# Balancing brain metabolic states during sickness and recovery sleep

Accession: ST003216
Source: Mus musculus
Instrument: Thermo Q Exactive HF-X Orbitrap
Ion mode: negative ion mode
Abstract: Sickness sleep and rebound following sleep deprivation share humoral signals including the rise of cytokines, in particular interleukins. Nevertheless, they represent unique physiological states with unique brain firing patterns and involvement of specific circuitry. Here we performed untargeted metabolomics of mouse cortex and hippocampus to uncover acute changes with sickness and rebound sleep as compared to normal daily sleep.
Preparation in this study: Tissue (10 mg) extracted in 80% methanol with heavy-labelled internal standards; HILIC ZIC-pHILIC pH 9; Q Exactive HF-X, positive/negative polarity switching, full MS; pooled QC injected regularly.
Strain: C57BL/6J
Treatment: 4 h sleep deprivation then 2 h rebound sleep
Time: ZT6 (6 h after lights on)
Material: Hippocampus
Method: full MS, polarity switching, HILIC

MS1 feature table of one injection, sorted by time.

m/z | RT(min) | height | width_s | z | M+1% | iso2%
101.061 | 0.05 | 4.0e6 | 5 | - | - | -
87.045 | 0.11 | 3.3e6 | 14 | - | - | -
106.041 | 0.13 | 3.9e6 | 5 | - | - | -
128.035 | 0.13 | 2.9e6 | 18 | - | - | -
96.970 | 0.13 | 1.4e6 | 32 | - | - | -
107.036 | 0.13 | 1.3e6 | 5 | - | - | -
109.041 | 0.13 | 1.2e6 | 5 | - | - | -
132.057 | 0.13 | 5.9e5 | 5 | - | - | -
91.030 | 0.13 | 5.7e5 | 5 | - | - | -
148.052 | 0.13 | 4.9e5 | 5 | - | - | -
124.051 | 0.13 | 4.8e5 | 5 | - | - | -
121.052 | 0.13 | 4.5e5 | 6 | - | - | -
163.062 | 0.13 | 4.4e5 | 5 | - | - | -
134.036 | 0.13 | 4.2e5 | 5 | - | - | -
120.057 | 0.13 | 3.5e5 | 5 | - | - | -
133.052 | 0.13 | 3.4e5 | 6 | - | - | -
122.036 | 0.13 | 3.2e5 | 5 | - | - | -
131.036 | 0.13 | 3.0e5 | 7 | - | - | -
143.108 | 0.18 | 3.1e6 | 25 | - | - | -
166.994 | 0.18 | 1.1e6 | 23 | - | - | -
157.123 | 0.22 | 3.9e6 | 8 | - | - | -
107.036 | 0.26 | 8.4e5 | 5 | - | - | -
120.057 | 0.26 | 3.3e5 | 6 | - | - | -
151.040 | 0.28 | 5.9e5 | 7 | - | - | -
101.024 | 0.28 | 4.9e5 | 11 | - | - | -
107.036 | 0.34 | 7.6e5 | 5 | - | - | -
91.030 | 0.34 | 6.0e5 | 5 | - | - | -
132.057 | 0.34 | 5.0e5 | 5 | - | - | -
136.051 | 0.34 | 4.0e5 | 5 | - | - | -
145.052 | 0.34 | 3.8e5 | 5 | - | - | -
120.057 | 0.34 | 3.3e5 | 5 | - | - | -
148.052 | 0.34 | 3.2e5 | 5 | - | - | -
133.052 | 0.34 | 3.0e5 | 6 | - | - | -
121.052 | 0.34 | 2.9e5 | 5 | - | - | -
91.022 | 0.37 | 4.5e6 | 30 | - | - | -
101.061 | 0.37 | 4.2e6 | 17 | - | - | -
129.092 | 0.37 | 2.4e6 | 17 | - | - | -
121.029 | 0.39 | 4.0e6 | 14 | - | - | -
157.123 | 0.39 | 3.9e6 | 17 | - | - | -
85.029 | 0.39 | 7.8e5 | 26 | - | - | -
151.040 | 0.39 | 5.6e5 | 5 | - | - | -
128.035 | 0.41 | 2.8e6 | 15 | - | - | -
73.029 | 0.43 | 2.0e6 | 15 | - | - | -
138.020 | 0.51 | 3.5e6 | 17 | - | - | -
112.986 | 0.51 | 7.1e5 | 10 | - | - | -
123.022 | 0.51 | 5.0e5 | 34 | - | - | -
101.061 | 0.53 | 4.1e6 | 9 | - | - | -
84.009 | 0.53 | 1.2e6 | 18 | - | - | -
115.076 | 0.57 | 4.5e6 | 7 | - | - | -
166.994 | 0.58 | 1.2e6 | 9 | - | - | -
106.041 | 0.60 | 2.2e6 | 6 | - | - | -
93.034 | 0.66 | 3.5e6 | 8 | - | - | -
112.985 | 0.66 | 7.5e5 | 9 | - | - | -
85.029 | 0.68 | 7.5e5 | 5 | - | - | -
106.041 | 0.70 | 3.3e6 | 6 | 1 | 4 | -
83.025 | 0.70 | 8.1e5 | 32 | - | - | -
107.036 | 0.70 | 4.5e5 | 7 | - | - | -
91.030 | 0.70 | 3.7e5 | 7 | - | - | -
132.057 | 0.70 | 3.3e5 | 6 | - | - | -
121.029 | 0.74 | 3.9e6 | 17 | - | - | -
157.123 | 0.76 | 3.9e6 | 38 | - | - | -
143.108 | 0.76 | 3.0e6 | 11 | - | - | -
219.175 | 0.76 | 2.6e6 | 10 | - | - | -
129.092 | 0.76 | 2.4e6 | 15 | - | - | -
85.029 | 0.77 | 7.8e5 | 30 | - | - | -
112.986 | 0.77 | 7.2e5 | 9 | - | - | -
143.108 | 0.81 | 3.0e6 | 11 | - | - | -
89.024 | 0.81 | 1.3e6 | 31 | - | - | -
123.022 | 0.81 | 5.1e5 | 10 | - | - | -
91.022 | 0.83 | 4.5e6 | 9 | - | - | -
93.034 | 0.83 | 3.6e6 | 6 | - | - | -
87.045 | 0.83 | 3.5e6 | 17 | - | - | -
255.233 | 0.83 | 3.0e6 | 23 | - | - | -
128.035 | 0.83 | 2.6e6 | 55 | - | - | -
73.029 | 0.83 | 2.0e6 | 17 | - | - | -
138.020 | 0.93 | 3.4e6 | 24 | - | - | -
168.050 | 0.93 | 4.8e5 | 48 | - | - | -
91.022 | 0.95 | 4.6e6 | 11 | - | - | -
101.061 | 1.00 | 4.3e6 | 14 | - | - | -
83.025 | 1.00 | 5.6e5 | 6 | - | - | -
93.034 | 1.04 | 3.4e6 | 13 | - | - | -
135.945 | 1.06 | 6.9e5 | 11 | - | - | -
115.076 | 1.12 | 4.6e6 | 3 | - | - | -
174.041 | 1.12 | 1.5e6 | 47 | - | - | -
93.034 | 1.14 | 3.9e6 | 27 | - | - | -
121.029 | 1.14 | 3.9e6 | 27 | - | - | -
106.041 | 1.14 | 3.8e6 | 16 | - | - | -
87.045 | 1.14 | 3.3e6 | 16 | - | - | -
84.009 | 1.14 | 1.2e6 | 37 | - | - | -
135.945 | 1.14 | 6.5e5 | 28 | - | - | -
281.249 | 1.21 | 2.4e6 | 3 | - | - | -
841.504 | 1.21 | 3.2e5 | 6 | - | - | -
138.020 | 1.23 | 3.5e6 | 18 | - | - | -
129.092 | 1.23 | 2.3e6 | 31 | - | - | -
865.504 | 1.23 | 1.1e6 | 8 | 1 | 59 | -
769.503 | 1.23 | 3.9e5 | 6 | 1 | 61 | -
888.626 | 1.23 | 3.4e5 | 9 | 1 | 53 | -
334.226 | 1.23 | 3.0e5 | 11 | 2 | 56 | -
506.989 | 1.25 | 4.3e6 | 9 | 1 | 10 | -
442.993 | 1.25 | 3.9e6 | 8 | 1 | 11 | -
473.282 | 1.25 | 3.9e6 | 7 | 1 | 29 | -
421.227 | 1.25 | 1.6e6 | 10 | 1 | 17 | -
513.275 | 1.25 | 1.4e6 | 7 | 1 | 19 | -
84.009 | 1.25 | 1.3e6 | 44 | - | - | -
89.024 | 1.25 | 1.2e6 | 6 | - | - | -
353.215 | 1.25 | 9.3e5 | 8 | - | - | -
412.983 | 1.25 | 8.0e5 | 9 | - | - | -
309.174 | 1.25 | 7.2e5 | 8 | - | - | -
279.163 | 1.25 | 6.2e5 | 10 | - | - | -
323.168 | 1.25 | 6.0e5 | 9 | - | - | -
353.200 | 1.25 | 5.6e5 | 8 | - | - | -
832.515 | 1.25 | 5.6e5 | 8 | 1 | 61 | -
309.153 | 1.25 | 5.4e5 | 9 | - | - | -
183.010 | 1.25 | 5.1e5 | 6 | - | - | -
81.297 | 1.25 | 5.0e5 | 9 | - | - | -
549.320 | 1.25 | 4.4e5 | 7 | - | - | -
81.298 | 1.25 | 4.0e5 | 9 | - | - | -
277.184 | 1.25 | 3.2e5 | 4 | - | - | -
397.226 | 1.25 | 3.2e5 | 8 | - | - | -
465.305 | 1.25 | 3.1e5 | 8 | - | - | -
337.206 | 1.25 | 2.9e5 | 12 | - | - | -
416.761 | 1.27 | 3.0e6 | 8 | 2 | 55 | -
885.551 | 1.27 | 2.1e6 | 8 | 1 | 46 | 17
109.041 | 1.27 | 1.7e6 | 4 | - | - | -
788.546 | 1.27 | 1.6e6 | 7 | 1 | 39 | -
786.530 | 1.27 | 1.4e6 | 7 | 1 | 50 | -
83.025 | 1.27 | 1.4e6 | 9 | - | - | -
810.530 | 1.27 | 1.2e6 | 7 | 1 | 42 | -
883.535 | 1.27 | 1.0e6 | 8 | 1 | 64 | -
91.030 | 1.27 | 9.0e5 | 4 | - | - | -
303.192 | 1.27 | 8.8e5 | 9 | - | - | -
857.520 | 1.27 | 8.2e5 | 8 | 1 | 46 | -
467.314 | 1.27 | 7.6e5 | 9 | 1 | 25 | -
392.761 | 1.27 | 7.5e5 | 7 | 2 | 25 | -
878.499 | 1.27 | 7.0e5 | 7 | 1 | 48 | -
92.025 | 1.27 | 6.9e5 | 9 | - | - | -
410.237 | 1.27 | 6.3e5 | 7 | - | - | -
369.301 | 1.27 | 5.2e5 | 11 | - | - | -
77.793 | 1.27 | 5.2e5 | 10 | - | - | -
337.184 | 1.27 | 5.2e5 | 8 | - | - | -
546.320 | 1.27 | 5.1e5 | 10 | - | - | -
362.237 | 1.27 | 5.0e5 | 11 | - | - | -
882.530 | 1.27 | 4.6e5 | 8 | - | - | -
77.794 | 1.27 | 4.3e5 | 9 | - | - | -
120.057 | 1.27 | 4.3e5 | 13 | - | - | -
110.036 | 1.27 | 4.1e5 | 12 | - | - | -
341.179 | 1.27 | 4.0e5 | 6 | - | - | -
806.499 | 1.27 | 3.9e5 | 6 | - | - | -
838.561 | 1.27 | 3.8e5 | 8 | 1 | 62 | -
66.288 | 1.27 | 3.8e5 | 8 | - | - | -
111.056 | 1.27 | 3.3e5 | 12 | - | - | -
307.195 | 1.27 | 3.2e5 | 11 | - | - | -
358.242 | 1.27 | 3.0e5 | 8 | - | - | -
808.514 | 1.27 | 3.0e5 | 7 | - | - | -
75.809 | 1.29 | 2.1e6 | 9 | - | - | -
331.264 | 1.29 | 1.8e6 | 9 | 1 | 25 | -
509.288 | 1.29 | 1.1e6 | 13 | 1 | 37 | -
555.273 | 1.29 | 1.0e6 | 10 | 1 | 30 | -
329.248 | 1.29 | 8.5e5 | 9 | - | - | -
309.280 | 1.29 | 8.5e5 | 9 | - | - | -
307.264 | 1.29 | 7.7e5 | 9 | - | - | -
393.769 | 1.29 | 5.7e5 | 6 | 2 | 48 | -
76.060 | 1.29 | 4.9e5 | 10 | - | - | -
760.514 | 1.29 | 4.8e5 | 8 | 1 | 65 | -
76.061 | 1.29 | 4.0e5 | 9 | - | - | -
277.217 | 1.29 | 3.7e5 | 9 | - | - | -
367.285 | 1.29 | 3.1e5 | 12 | - | - | -
440.998 | 1.29 | 3.0e5 | 6 | - | - | -
404.761 | 1.29 | 2.9e5 | 9 | - | - | -
305.248 | 1.31 | 2.4e6 | 10 | 1 | 19 | -
75.810 | 1.31 | 1.9e6 | 9 | - | - | -
267.233 | 1.31 | 9.0e5 | 9 | - | - | -
70.313 | 1.31 | 4.9e5 | 11 | - | - | -
70.314 | 1.31 | 4.6e5 | 9 | - | - | -
249.153 | 1.31 | 3.2e5 | 12 | - | - | -
388.253 | 1.31 | 3.1e5 | 11 | - | - | -
502.294 | 1.31 | 3.1e5 | 13 | - | - | -
253.217 | 1.33 | 3.3e6 | 9 | 1 | 15 | -
270.207 | 1.33 | 2.8e6 | 11 | 1 | 18 | -
241.217 | 1.33 | 1.3e6 | 20 | 1 | 19 | -
213.186 | 1.33 | 6.8e5 | 8 | - | - | -
447.134 | 1.33 | 5.4e5 | 10 | - | - | -
295.228 | 1.33 | 4.6e5 | 17 | - | - | -
531.273 | 1.33 | 3.7e5 | 8 | - | - | -
81.046 | 1.33 | 3.0e5 | 11 | - | - | -
259.243 | 1.33 | 2.9e5 | 9 | - | - | -
87.045 | 1.34 | 3.4e6 | 6 | - | - | -
277.181 | 1.34 | 2.4e6 | 10 | 1 | 19 | -
746.514 | 1.34 | 2.3e6 | 7 | 1 | 51 | -
790.540 | 1.34 | 2.3e6 | 7 | 1 | 49 | -
248.080 | 1.34 | 1.5e6 | 9 | 2 | 29 | -
299.259 | 1.34 | 1.3e6 | 21 | 1 | 20 | -
271.228 | 1.34 | 8.4e5 | 13 | - | - | -
750.546 | 1.34 | 8.1e5 | 7 | 1 | 51 | -
788.524 | 1.34 | 5.2e5 | 9 | 1 | 65 | -
319.228 | 1.34 | 5.0e5 | 9 | - | - | -
483.273 | 1.34 | 3.0e5 | 10 | - | - | -
199.170 | 1.36 | 3.9e6 | 11 | 1 | 11 | -
766.541 | 1.36 | 2.3e6 | 7 | 1 | 47 | 14
762.509 | 1.36 | 2.1e6 | 7 | 1 | 46 | -
107.036 | 1.36 | 1.7e6 | 6 | - | - | -
774.546 | 1.36 | 1.4e6 | 9 | 1 | 55 | -
772.530 | 1.36 | 1.2e6 | 7 | 1 | 58 | -
132.057 | 1.36 | 1.1e6 | 8 | - | - | -
748.531 | 1.36 | 1.0e6 | 7 | 1 | 52 | -
301.217 | 1.36 | 9.9e5 | 13 | - | - | -
269.212 | 1.36 | 8.0e5 | 10 | - | - | -
303.278 | 1.36 | 7.9e5 | 8 | - | - | -
255.201 | 1.36 | 7.9e5 | 26 | - | - | -
299.202 | 1.36 | 7.5e5 | 15 | 1 | 30 | -
726.545 | 1.36 | 7.4e5 | 8 | 1 | 45 | -
738.509 | 1.36 | 7.4e5 | 8 | 1 | 46 | -
124.051 | 1.36 | 7.0e5 | 6 | - | - | -
764.526 | 1.36 | 6.8e5 | 9 | 1 | 60 | -
255.268 | 1.36 | 6.4e5 | 14 | - | - | -
145.052 | 1.36 | 6.3e5 | 7 | - | - | -
121.052 | 1.36 | 6.0e5 | 12 | - | - | -
269.139 | 1.36 | 5.8e5 | 10 | - | - | -
303.246 | 1.36 | 5.8e5 | 11 | - | - | -
309.170 | 1.36 | 5.6e5 | 7 | - | - | -
700.530 | 1.36 | 5.1e5 | 6 | 1 | 40 | -
136.051 | 1.36 | 5.1e5 | 12 | - | - | -
722.514 | 1.36 | 5.0e5 | 6 | 1 | 71 | -
608.321 | 1.36 | 4.3e5 | 10 | - | - | -
130.041 | 1.36 | 4.2e5 | 12 | - | - | -
742.540 | 1.36 | 4.1e5 | 10 | - | - | -
313.238 | 1.36 | 3.8e5 | 18 | - | - | -
159.067 | 1.36 | 3.7e5 | 9 | - | - | -
303.217 | 1.36 | 3.6e5 | 9 | - | - | -
177.078 | 1.36 | 3.3e5 | 16 | - | - | -
237.186 | 1.36 | 3.2e5 | 10 | - | - | -
711.423 | 1.38 | 8.3e5 | 9 | 1 | 56 | -
697.292 | 1.38 | 6.7e5 | 8 | 1 | 33 | -
77.271 | 1.38 | 5.0e5 | 7 | - | - | -
241.072 | 1.38 | 4.6e5 | 9 | - | - | -
77.272 | 1.38 | 3.3e5 | 8 | - | - | -
457.236 | 1.38 | 3.1e5 | 6 | - | - | -
253.144 | 1.38 | 2.9e5 | 11 | - | - | -
240.059 | 1.38 | 2.9e5 | 11 | - | - | -
347.210 | 1.40 | 3.9e6 | 8 | 2 | 39 | -
165.041 | 1.40 | 1.6e6 | 21 | - | - | -
239.060 | 1.40 | 1.2e6 | 13 | - | - | -
313.078 | 1.40 | 5.9e5 | 8 | - | - | -
223.028 | 1.42 | 9.5e5 | 16 | - | - | -
152.035 | 1.42 | 5.5e5 | 146 | - | - | -
459.008 | 1.42 | 3.3e5 | 8 | - | - | -
255.221 | 1.42 | 3.0e5 | 12 | - | - | -
70.817 | 1.44 | 4.3e6 | 6 | - | - | -
283.252 | 1.44 | 1.6e6 | 11 | 1 | 27 | -
568.268 | 1.44 | 1.2e6 | 11 | 1 | 35 | -
870.588 | 1.44 | 6.7e5 | 18 | 1 | 58 | -
283.292 | 1.44 | 6.6e5 | 20 | - | - | -
822.578 | 1.44 | 6.1e5 | 18 | - | - | -
283.238 | 1.44 | 5.8e5 | 4 | - | - | -
868.572 | 1.44 | 5.5e5 | 20 | - | - | -
249.150 | 1.44 | 3.9e5 | 31 | - | - | -
673.482 | 1.44 | 3.9e5 | 14 | - | - | -
283.352 | 1.44 | 3.7e5 | 9 | - | - | -
297.280 | 1.44 | 3.2e5 | 20 | - | - | -
693.413 | 1.44 | 3.1e5 | 12 | - | - | -
317.212 | 1.44 | 3.1e5 | 19 | - | - | -
311.295 | 1.46 | 2.1e6 | 17 | 1 | 24 | -
205.160 | 1.46 | 1.5e6 | 19 | - | - | -
71.068 | 1.46 | 8.9e5 | 18 | - | - | -
339.327 | 1.46 | 7.7e5 | 13 | 1 | 22 | -
792.542 | 1.46 | 6.9e5 | 19 | - | - | -
417.322 | 1.46 | 4.7e5 | 9 | - | - | -
723.596 | 1.46 | 4.4e5 | 13 | 1 | 55 | -
70.818 | 1.47 | 4.3e6 | 13 | - | - | -
297.243 | 1.47 | 2.5e6 | 20 | 1 | 18 | -
401.291 | 1.47 | 2.4e6 | 12 | 1 | 23 | -
842.556 | 1.47 | 2.0e6 | 19 | 1 | 42 | 20
866.557 | 1.47 | 1.1e6 | 14 | 1 | 63 | -
282.271 | 1.47 | 8.4e5 | 4 | - | - | -
71.068 | 1.47 | 7.9e5 | 16 | - | - | -
284.658 | 1.47 | 5.3e5 | 12 | - | - | -
281.881 | 1.47 | 5.2e5 | 14 | - | - | -
268.264 | 1.47 | 4.4e5 | 16 | - | - | -
848.603 | 1.47 | 3.7e5 | 23 | - | - | -
70.817 | 1.49 | 4.6e6 | 13 | - | - | -
820.572 | 1.49 | 4.5e6 | 22 | 1 | 43 | -
269.249 | 1.49 | 2.1e6 | 18 | 1 | 22 | -
285.126 | 1.49 | 1.1e6 | 8 | - | - | -
794.556 | 1.49 | 8.1e5 | 12 | 1 | 47 | -
255.243 | 1.49 | 6.9e5 | 7 | - | - | -
326.270 | 1.49 | 6.7e5 | 22 | - | - | -
818.556 | 1.49 | 5.5e5 | 16 | - | - | -
393.278 | 1.49 | 5.1e5 | 19 | - | - | -
186.113 | 1.49 | 4.7e5 | 16 | - | - | -
371.280 | 1.49 | 4.2e5 | 10 | - | - | -
282.321 | 1.49 | 4.2e5 | 18 | - | - | -
700.502 | 1.49 | 3.9e5 | 16 | - | - | -
758.571 | 1.49 | 3.6e5 | 10 | - | - | -
268.228 | 1.49 | 3.2e5 | 11 | - | - | -
283.257 | 1.51 | 4.0e6 | 13 | - | - | -
182.964 | 1.51 | 3.7e6 | 4 | - | - | -
283.224 | 1.51 | 1.9e6 | 18 | - | - | -
329.269 | 1.51 | 7.1e5 | 13 | - | - | -
283.250 | 1.51 | 6.6e5 | 17 | - | - | -
189.092 | 1.51 | 5.8e5 | 18 | - | - | -
619.289 | 1.51 | 5.4e5 | 11 | - | - | -
155.108 | 1.51 | 4.8e5 | 22 | - | - | -
522.284 | 1.51 | 3.1e5 | 13 | - | - | -
869.575 | 1.51 | 3.1e5 | 19 | - | - | -
385.179 | 1.51 | 3.1e5 | 8 | - | - | -
296.259 | 1.53 | 3.7e6 | 13 | 1 | 17 | -
283.305 | 1.53 | 1.9e6 | 14 | - | - | -
70.571 | 1.53 | 1.2e6 | 19 | - | - | -
70.572 | 1.53 | 1.0e6 | 18 | - | - | -
97.029 | 1.53 | 1.0e6 | 14 | - | - | -
145.050 | 1.53 | 8.4e5 | 17 | - | - | -
219.103 | 1.53 | 6.6e5 | 13 | - | - | -
403.306 | 1.53 | 4.1e5 | 11 | - | - | -
373.259 | 1.53 | 3.3e5 | 16 | - | - | -
771.506 | 1.53 | 3.2e5 | 10 | - | - | -
143.108 | 1.55 | 3.8e6 | 63 | - | - | -
133.066 | 1.55 | 3.1e6 | 16 | 1 | 14 | -
344.280 | 1.55 | 1.2e6 | 18 | - | - | -
312.254 | 1.55 | 9.3e5 | 13 | - | - | -
457.187 | 1.55 | 8.8e5 | 11 | - | - | -
127.040 | 1.55 | 4.3e5 | 21 | - | - | -
373.296 | 1.55 | 3.7e5 | 11 | - | - | -
395.244 | 1.55 | 3.2e5 | 26 | - | - | -
129.092 | 1.57 | 2.6e6 | 18 | - | - | -
298.275 | 1.57 | 2.0e6 | 16 | 1 | 23 | -
184.961 | 1.57 | 1.7e6 | 10 | - | - | -
280.265 | 1.57 | 1.3e6 | 19 | 1 | 28 | -
314.270 | 1.57 | 9.7e5 | 18 | 1 | 21 | -
699.498 | 1.57 | 5.5e5 | 17 | - | - | -
310.311 | 1.57 | 4.5e5 | 17 | - | - | -
846.587 | 1.57 | 3.9e5 | 13 | 1 | 51 | -
284.255 | 1.57 | 3.3e5 | 4 | - | - | -
242.176 | 1.59 | 4.2e6 | 9 | 1 | 15 | -
112.985 | 1.59 | 1.9e6 | 16 | - | - | -
282.318 | 1.59 | 7.2e5 | 14 | - | - | -
528.310 | 1.59 | 6.2e5 | 12 | 1 | 37 | -
284.278 | 1.59 | 3.9e5 | 12 | - | - | -
71.014 | 1.59 | 3.4e5 | 28 | - | - | -
185.118 | 1.59 | 3.1e5 | 38 | - | - | -
310.239 | 1.59 | 3.1e5 | 10 | - | - | -
211.134 | 1.59 | 3.0e5 | 26 | - | - | -
185.028 | 1.60 | 3.4e5 | 10 | - | - | -
226.181 | 1.62 | 1.3e6 | 11 | 1 | 20 | -
464.314 | 1.62 | 4.7e5 | 15 | - | - | -
791.593 | 1.62 | 4.5e5 | 18 | - | - | -
149.009 | 1.62 | 3.1e5 | 12 | - | - | -
112.985 | 1.64 | 3.2e6 | 7 | - | - | -
215.111 | 1.64 | 6.6e5 | 9 | 2 | 23 | -
214.054 | 1.64 | 4.7e5 | 7 | - | - | -
212.166 | 1.64 | 4.4e5 | 9 | - | - | -
113.061 | 1.64 | 4.0e5 | 25 | - | - | -
155.071 | 1.64 | 4.0e5 | 17 | - | - | -
284.259 | 1.64 | 3.9e5 | 10 | - | - | -
431.228 | 1.64 | 3.2e5 | 10 | - | - | -
500.278 | 1.66 | 3.4e6 | 12 | 1 | 29 | 4
219.175 | 1.66 | 3.0e6 | 54 | - | - | -
462.299 | 1.66 | 1.7e6 | 12 | 1 | 25 | -
480.309 | 1.66 | 1.5e6 | 13 | - | - | -
129.092 | 1.68 | 2.7e6 | 19 | - | - | -
478.294 | 1.68 | 2.2e6 | 12 | 1 | 23 | -
171.103 | 1.68 | 1.0e6 | 20 | - | - | -
228.160 | 1.68 | 5.1e5 | 9 | - | - | -
436.283 | 1.70 | 8.2e5 | 11 | - | - | -
483.116 | 1.70 | 7.0e5 | 16 | - | - | -
199.769 | 1.70 | 4.6e5 | 8 | - | - | -
357.203 | 1.72 | 1.4e6 | 7 | 1 | 22 | -
83.025 | 1.72 | 1.3e6 | 7 | - | - | -
300.182 | 1.72 | 1.2e6 | 8 | 1 | 19 | -
463.283 | 1.72 | 6.0e5 | 8 | 1 | 26 | -
522.357 | 1.72 | 4.3e5 | 9 | 1 | 34 | -
300.158 | 1.72 | 4.0e5 | 9 | 2 | 62 | -
481.313 | 1.72 | 3.6e5 | 12 | - | - | -
490.294 | 1.72 | 3.6e5 | 9 | - | - | -
584.357 | 1.73 | 2.6e6 | 9 | 1 | 33 | 7
452.278 | 1.73 | 1.8e6 | 9 | 1 | 26 | -
604.326 | 1.73 | 7.0e5 | 9 | 1 | 32 | -
157.087 | 1.73 | 6.3e5 | 23 | - | - | -
457.236 | 1.73 | 5.2e5 | 9 | - | - | -
582.342 | 1.75 | 4.2e6 | 8 | 1 | 27 | -
437.267 | 1.75 | 2.1e6 | 9 | 1 | 24 | -
254.116 | 1.75 | 2.1e6 | 6 | - | - | -
520.341 | 1.75 | 8.7e5 | 8 | 1 | 22 | -
149.061 | 1.75 | 6.5e5 | 7 | - | - | -
170.119 | 1.75 | 4.9e5 | 9 | - | - | -
125.001 | 1.75 | 3.2e5 | 6 | - | - | -
111.045 | 1.75 | 3.2e5 | 21 | - | - | -
494.325 | 1.77 | 3.6e6 | 7 | 1 | 24 | -
138.020 | 1.77 | 3.3e6 | 26 | - | - | -
464.278 | 1.77 | 1.6e6 | 7 | 1 | 23 | -
131.071 | 1.77 | 1.0e6 | 7 | - | - | -
461.267 | 1.77 | 1.0e6 | 8 | 1 | 21 | -
206.082 | 1.77 | 7.1e5 | 4 | - | - | -
214.145 | 1.77 | 6.6e5 | 4 | - | - | -
180.019 | 1.77 | 6.5e5 | 6 | - | - | -
152.996 | 1.77 | 6.0e5 | 9 | - | - | -
419.257 | 1.77 | 4.8e5 | 10 | - | - | -
433.236 | 1.77 | 3.8e5 | 7 | - | - | -
580.326 | 1.77 | 3.5e5 | 8 | - | - | -
554.310 | 1.77 | 3.0e5 | 4 | - | - | -
135.045 | 1.79 | 1.0e6 | 4 | - | - | -
